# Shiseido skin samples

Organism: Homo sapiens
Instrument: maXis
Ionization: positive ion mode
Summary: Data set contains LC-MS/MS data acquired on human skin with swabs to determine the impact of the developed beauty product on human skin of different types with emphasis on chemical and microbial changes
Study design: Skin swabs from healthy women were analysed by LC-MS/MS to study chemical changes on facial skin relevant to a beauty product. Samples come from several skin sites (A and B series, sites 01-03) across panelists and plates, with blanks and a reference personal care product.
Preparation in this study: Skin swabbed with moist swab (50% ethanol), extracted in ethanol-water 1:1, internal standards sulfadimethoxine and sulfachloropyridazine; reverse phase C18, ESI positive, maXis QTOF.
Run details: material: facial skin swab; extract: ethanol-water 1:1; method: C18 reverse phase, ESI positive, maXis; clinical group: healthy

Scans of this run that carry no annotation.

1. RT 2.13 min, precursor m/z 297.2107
89.061:3 92.057:2 95.086:4 97.100:4 112.114:5 119.068:2 133.085:9 161.061:2 177.110:3 182.080:2 234.184:29 257.188:3 262.178:4 280.191:100 281.191:8 283.174:67 283.218:4 295.167:3

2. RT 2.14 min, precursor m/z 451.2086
133.085:19 160.991:7 189.042:7 205.014:11 207.026:7 231.025:6 233.068:7 249.042:12 251.040:9 251.081:10 265.110:7 277.093:15 283.174:100 284.174:15 291.065:9 291.236:6 293.064:38 320.110:6 321.123:41 322.132:11 335.104:13 336.092:6 337.095:95 337.161:13 338.097:35 342.096:6 392.783:7 449.147:5

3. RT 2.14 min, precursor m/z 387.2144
87.048:50 90.063:60 130.056:46 137.079:70 145.088:58 158.119:52 163.092:44 163.109:49 175.101:100 181.140:67 190.119:62 206.101:48 207.120:56 251.163:73 253.158:52 269.120:41 269.159:43 271.166:48 278.093:52 280.134:44 281.160:76 283.196:41 316.869:45 321.122:40 322.138:40 342.090:43 370.883:45 379.014:55

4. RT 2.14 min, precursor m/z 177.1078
89.064:25 90.062:14 97.957:23 115.968:31 140.958:14 158.959:11 177.109:100

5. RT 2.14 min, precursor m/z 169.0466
111.038:9 112.019:20 146.040:20 150.964:12 160.982:8 169.048:100

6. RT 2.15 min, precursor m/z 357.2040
89.060:50 101.059:100 102.063:8 119.067:22 133.085:68 134.088:11 145.085:71 146.090:12 151.097:12 163.098:10 164.101:10 177.115:20 189.110:23 195.122:23 201.122:7 207.125:42 209.001:8 213.085:9 250.042:7 251.146:30 269.160:10 280.190:8 283.172:30 295.172:16 312.877:10 313.179:8 321.125:11 329.201:8

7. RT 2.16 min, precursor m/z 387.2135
89.059:68 101.059:100 129.088:32 129.107:32 133.083:25 134.085:27 145.087:80 157.081:31 163.072:30 163.099:52 175.115:23 207.122:45 225.136:31 226.135:30 252.162:30 264.008:25 269.159:26 281.154:20 314.855:21 316.982:23 320.897:21 324.852:22 325.191:23 334.849:24 351.024:22 369.221:20 369.255:24 373.164:24

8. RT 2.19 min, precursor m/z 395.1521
139.045:28 179.041:17 197.073:39 219.055:26 221.050:23 234.067:27 237.059:20 246.157:22 254.078:27 263.107:21 264.082:24 300.834:20 302.875:28 305.198:25 307.147:21 308.112:20 308.185:21 309.119:30 310.913:38 320.826:23 331.143:20 333.117:21 351.131:100 352.138:31 376.869:35 387.172:32 393.184:72 393.215:22

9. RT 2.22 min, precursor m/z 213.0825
116.028:18 119.033:14 134.941:12 137.009:20 145.051:29 157.014:13 160.054:65 167.068:6 168.082:23 182.071:10 188.975:15 194.992:12 195.124:28 195.149:9 213.084:100

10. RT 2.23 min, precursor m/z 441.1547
189.042:6 213.126:3 219.051:5 233.066:3 237.065:3 263.078:13 264.083:3 307.104:12 333.116:3 351.132:13 395.157:100 396.164:27 397.164:6

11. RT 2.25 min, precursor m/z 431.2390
75.058:25 101.061:98 102.061:23 119.068:34 131.053:20 133.084:85 158.091:20 163.096:41 177.109:20 181.107:23 189.112:31 197.128:28 207.061:22 207.119:75 219.120:45 225.128:68 237.060:25 250.172:21 263.160:21 269.165:38 270.158:30 281.157:56 281.260:19 335.006:21 369.222:25 395.160:100 396.167:30 428.182:27

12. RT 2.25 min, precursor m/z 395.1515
87.062:39 110.071:40 173.008:38 175.024:28 187.139:38 189.043:26 197.129:41 207.061:26 225.980:48 263.078:31 289.087:59 289.191:28 303.994:26 307.111:71 310.023:35 320.899:32 321.160:28 333.106:26 336.180:33 345.105:40 347.013:25 347.345:34 356.212:36 378.194:100 379.873:26 380.201:30 393.169:90 393.203:23

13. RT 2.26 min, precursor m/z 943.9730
393.836:48 434.093:49 474.574:30 513.556:15 514.689:42 660.753:40 679.322:84 683.209:16 698.292:16 760.352:52 795.128:34 837.216:47 849.618:100 855.652:66 863.727:30 941.974:51

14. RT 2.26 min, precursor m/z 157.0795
91.069:56 95.085:100 106.962:57 123.077:47 138.988:58 139.078:57 140.073:33

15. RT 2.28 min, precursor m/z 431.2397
89.058:11 101.060:60 119.070:42 133.086:39 145.017:18 145.087:100 163.096:44 175.094:13 187.094:13 189.112:20 207.130:19 208.140:13 211.107:11 221.074:14 225.127:12 238.130:12 251.148:20 263.149:26 269.156:16 295.181:27 327.204:15 343.197:21 366.151:11 367.041:14 369.200:11 384.122:11 387.210:14 395.160:97

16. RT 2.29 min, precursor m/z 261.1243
231.026:73 243.124:100 244.130:39 244.940:73 254.945:61

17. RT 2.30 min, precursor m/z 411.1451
189.042:7 207.053:4 233.069:13 251.080:9 252.082:3 277.093:13 321.120:13 365.147:100 366.150:19 367.151:3

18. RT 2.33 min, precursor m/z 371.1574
167.045:2 175.053:11 193.066:43 195.060:5 219.079:6 263.103:14 264.108:2 265.112:3 284.184:2 327.203:5 351.158:100 352.164:15 353.165:3 369.166:7

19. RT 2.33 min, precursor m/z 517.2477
133.086:11 135.088:4 160.992:3 183.155:4 191.066:10 198.093:3 249.036:6 261.146:3 291.078:3 293.071:4 307.102:3 327.197:79 327.256:2 328.203:8 329.215:3 337.075:3 337.102:6 365.143:4 379.119:9 381.119:100 382.124:25 395.147:3 419.697:4 469.185:4 469.235:3 470.216:2 498.489:3 507.507:3

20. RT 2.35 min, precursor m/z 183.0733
82.971:1 113.036:1 119.088:1 136.953:1 139.054:4 140.050:2 142.962:1 159.967:2 160.055:1 161.064:37 162.062:2 174.982:1 181.038:2 183.076:100

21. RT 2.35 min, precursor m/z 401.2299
83.049:4 87.043:4 89.059:43 101.059:39 107.069:4 119.069:4 133.085:100 134.090:9 145.086:55 146.086:13 151.094:11 163.094:12 171.101:4 177.110:41 177.159:4 189.112:47 190.113:5 195.121:35 207.122:22 215.126:7 221.134:8 233.137:8 239.148:15 251.147:19 269.165:4 295.178:21 313.186:20 357.210:16

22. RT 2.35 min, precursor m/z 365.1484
115.077:14 118.084:22 131.088:27 133.083:12 187.168:11 196.946:21 201.007:15 209.102:14 213.130:18 233.086:17 234.906:17 255.055:14 270.076:12 293.166:14 305.150:20 312.889:12 319.210:19 321.107:29 327.159:17 331.202:14 339.830:18 350.180:15 357.236:12 362.764:8 363.164:100

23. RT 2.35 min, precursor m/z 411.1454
157.073:9 177.047:7 196.060:9 205.926:8 207.064:11 212.105:8 215.053:8 245.171:8 255.104:9 259.085:9 276.915:7 278.084:8 283.100:8 296.145:7 321.126:17 329.834:4 354.873:11 363.130:5 365.025:6 365.146:100 365.273:5 366.155:29 366.877:10 367.157:5 383.849:7 387.864:8 409.199:8 409.237:5

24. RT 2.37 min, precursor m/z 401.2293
89.060:21 101.060:19 107.075:3 133.085:100 134.087:7 135.088:3 145.087:28 151.095:7 152.095:3 163.094:5 177.110:47 179.074:3 189.111:31 190.117:4 191.122:4 195.122:9 196.124:5 207.120:13 215.128:6 233.134:7 239.149:15 251.146:14 269.159:4 295.176:8 313.183:8 339.202:4 357.210:9 383.226:3

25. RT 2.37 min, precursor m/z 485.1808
189.046:4 219.053:3 225.070:3 233.061:3 251.073:2 263.081:8 265.095:3 289.095:3 292.900:2 307.101:10 308.106:3 351.133:9 352.128:3 377.146:2 395.155:14 396.178:2 439.183:100 440.189:22

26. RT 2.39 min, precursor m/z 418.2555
89.060:4 133.084:13 177.112:5 189.117:2 195.122:4 220.093:4 239.154:2 357.210:2 401.238:100 402.241:17 403.241:4

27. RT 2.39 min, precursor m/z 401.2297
89.060:24 101.061:5 133.084:100 134.089:5 145.086:33 177.111:44 182.069:4 189.112:34 195.120:31 196.122:7 207.116:6 221.138:13 233.144:11 239.143:13 239.210:4 240.143:4 251.149:31 252.148:7 254.143:5 270.913:6 283.175:4 295.175:15 299.224:6 313.183:9 322.887:5 357.212:14 362.189:4 383.236:5

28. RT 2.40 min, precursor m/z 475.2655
89.062:54 101.059:78 119.068:30 133.085:85 137.085:27 145.085:32 151.095:53 163.100:24 177.111:37 187.096:31 189.108:32 207.117:29 219.123:51 251.145:100 263.149:28 269.160:67 307.175:47 313.187:56 369.216:26 387.224:52 401.257:22 431.247:42 439.184:55 440.189:37 457.266:41 458.264:27 468.565:27 472.279:38

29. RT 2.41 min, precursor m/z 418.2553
101.062:3 133.085:15 145.084:5 177.114:4 178.115:3 207.126:2 239.145:3 401.237:100 402.239:22 403.240:5

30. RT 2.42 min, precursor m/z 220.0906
112.112:8 112.993:16 139.051:21 145.014:5 145.050:83 152.059:18 154.055:52 161.066:14 167.062:100 168.064:16 169.130:6 175.036:9 176.067:13 182.981:12 193.034:10 198.084:50 205.050:14 208.072:11

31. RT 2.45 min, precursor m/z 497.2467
130.160:16 221.139:3 224.102:6 233.067:4 251.071:7 303.103:5 315.144:6 365.146:5 371.219:6 372.750:2 387.114:3 393.208:4 409.170:46 410.177:6 410.203:5 424.200:4 494.000:6 495.265:9 497.252:100

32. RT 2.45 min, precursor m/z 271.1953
86.093:7 158.120:10 205.017:7 271.199:100

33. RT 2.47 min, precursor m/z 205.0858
117.039:1 126.041:1 139.050:3 145.017:1 148.055:2 152.057:2 161.064:16 163.028:2 174.067:1 183.077:29 184.076:1 187.029:1 189.044:3 196.082:1 205.089:100

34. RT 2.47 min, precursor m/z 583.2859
133.086:12 177.114:3 191.068:3 205.016:4 213.077:36 214.077:6 215.073:3 215.149:2 221.136:4 249.039:7 293.065:6 294.073:4 337.089:14 371.227:73 372.228:12 373.235:4 381.117:4 395.726:4 399.177:4 409.171:4 410.180:8 423.141:7 424.144:3 425.145:100 426.147:11 427.151:5 455.214:3 483.214:3

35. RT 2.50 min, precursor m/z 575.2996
159.111:29 193.106:26 197.121:29 222.149:35 244.040:53 249.094:27 263.878:42 267.963:29 274.122:32 279.118:35 315.340:35 316.137:36 320.974:45 322.049:34 381.200:33 411.165:27 415.244:46 438.920:33 462.244:36 478.885:28 498.186:28 500.768:32 528.236:40 558.296:33 567.249:36 572.291:100 573.306:38 575.300:46

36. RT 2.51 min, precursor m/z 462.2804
89.059:2 133.084:12 145.086:2 177.113:8 189.114:7 296.184:2 327.194:2 445.262:100 446.267:25 447.263:3

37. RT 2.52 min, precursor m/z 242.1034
145.017:16 152.057:30 161.058:17 161.077:20 166.924:20 167.060:40 175.027:16 189.041:42 189.081:30 196.031:10 197.038:19 205.035:13 206.976:9 207.135:16 212.032:21 219.058:22 220.094:100 223.042:19

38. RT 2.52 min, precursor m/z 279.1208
120.083:13 145.013:9 145.050:19 154.054:23 160.055:27 166.080:13 167.064:34 176.069:21 182.067:38 184.068:9 189.079:68 198.076:11 204.082:100 207.055:11 211.092:45 219.053:9 221.159:12 226.095:84 233.065:13 238.031:9 249.064:9 251.087:18 252.087:13 257.112:53 258.072:9 263.079:23 268.934:8 271.149:11

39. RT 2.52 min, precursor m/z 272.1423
89.057:2 95.093:9 99.984:8 112.114:3 114.053:23 158.116:12 203.070:9 209.139:7 218.887:3 231.083:7 234.949:15 236.948:5 249.117:11 250.091:8 252.961:6 254.138:100 254.951:4 255.141:18 255.908:8 256.140:7

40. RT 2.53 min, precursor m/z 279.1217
86.097:61 120.081:13 136.046:17 145.018:13 152.060:10 154.059:11 160.060:11 166.085:17 167.064:76 175.027:11 178.065:13 182.068:100 189.077:71 198.081:21 204.083:91 207.051:22 211.091:32 222.952:13 226.093:96 230.205:10 231.062:10 232.088:10 237.064:20 251.077:15 257.111:13 263.081:23 263.164:12 263.899:12

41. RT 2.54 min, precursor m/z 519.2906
89.061:26 101.065:13 119.071:18 133.085:100 139.073:9 145.084:30 189.110:21 195.116:17 207.123:31 208.123:9 230.143:8 233.139:14 234.133:10 251.141:16 263.150:8 264.154:13 269.163:9 313.186:11 320.976:9 413.301:11 431.259:10 454.934:11 475.258:9 475.290:11 498.492:10 507.496:10 511.027:9 517.763:8

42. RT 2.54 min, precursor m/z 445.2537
89.060:14 101.056:17 110.081:12 113.022:10 133.085:100 134.087:9 145.089:35 159.021:10 177.110:53 189.111:17 195.099:11 195.118:18 208.122:10 212.021:9 233.136:14 239.154:41 244.022:12 251.153:13 252.867:13 265.165:12 267.072:12 272.918:10 319.836:10 321.192:12 357.203:10 359.233:13 427.820:11 436.151:15

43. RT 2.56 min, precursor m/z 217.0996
154.146:86 174.972:63 197.101:100

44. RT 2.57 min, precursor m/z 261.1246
157.084:94 185.095:72 216.044:52 238.089:100 245.098:57

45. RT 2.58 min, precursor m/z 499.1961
189.042:5 207.053:3 233.069:13 251.080:9 259.086:2 277.095:12 303.112:3 321.120:5 365.145:4 409.173:10 410.178:2 453.199:100 454.203:18 455.209:3

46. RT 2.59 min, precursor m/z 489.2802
89.058:7 101.064:4 133.084:50 145.086:8 177.113:17 189.042:8 189.109:11 195.122:6 207.051:9 221.138:9 233.068:24 233.137:4 239.144:6 251.078:14 259.091:6 277.097:17 279.128:5 283.172:7 295.170:6 321.121:6 339.191:3 347.132:5 365.145:8 409.172:14 410.180:6 415.253:18 453.201:100 454.202:19

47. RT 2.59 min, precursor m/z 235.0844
135.032:28 137.038:24 138.034:100 147.039:47 160.046:66 178.997:22 182.056:65 184.031:9 190.072:23 202.998:26 203.019:19 204.005:24 204.073:29 205.017:74 207.012:14 213.074:42 223.022:16 231.026:21 232.035:20 233.038:17

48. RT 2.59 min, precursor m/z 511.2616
177.075:10 182.061:6 207.046:5 211.084:6 213.115:8 239.150:5 245.948:5 247.111:6 248.104:7 260.195:5 264.118:6 277.091:4 288.122:7 301.137:100 302.145:17 303.137:7 314.839:4 336.656:5 337.148:5 404.233:6 415.253:11 417.222:7 431.953:5 467.184:8 469.163:4 493.297:7 509.250:6 509.293:5

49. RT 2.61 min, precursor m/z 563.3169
131.066:13 133.086:85 134.088:22 135.099:15 145.084:100 151.094:18 189.110:41 207.126:14 233.139:16 251.137:17 251.160:13 263.148:24 278.176:13 289.169:14 295.163:14 307.173:21 313.183:21 369.220:16 380.042:19 383.225:14 449.497:14 459.526:15 466.119:13 470.104:20 482.718:14 520.822:18 544.951:13 546.815:16

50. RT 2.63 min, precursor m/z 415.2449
86.099:11 89.061:53 91.071:12 133.084:100 134.087:25 151.091:8 177.112:65 181.106:10 221.138:17 251.085:7 256.118:10 265.166:9 283.170:16 309.182:13 314.168:9 314.199:7 327.196:34 365.959:8 366.400:13 371.223:21 394.146:10 397.230:7 398.241:8 399.216:25 399.254:8 400.230:25 412.723:9 413.137:7

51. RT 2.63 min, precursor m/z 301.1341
89.058:33 132.098:26 154.057:32 160.056:35 161.067:27 167.068:37 182.065:40 189.077:78 191.031:27 193.085:26 196.134:21 204.081:82 205.039:38 211.092:65 212.077:39 213.040:27 217.093:45 226.091:69 233.100:23 237.072:28 237.161:19 249.110:37 263.081:33 270.115:24 274.214:23 277.103:21 279.132:62 283.171:100
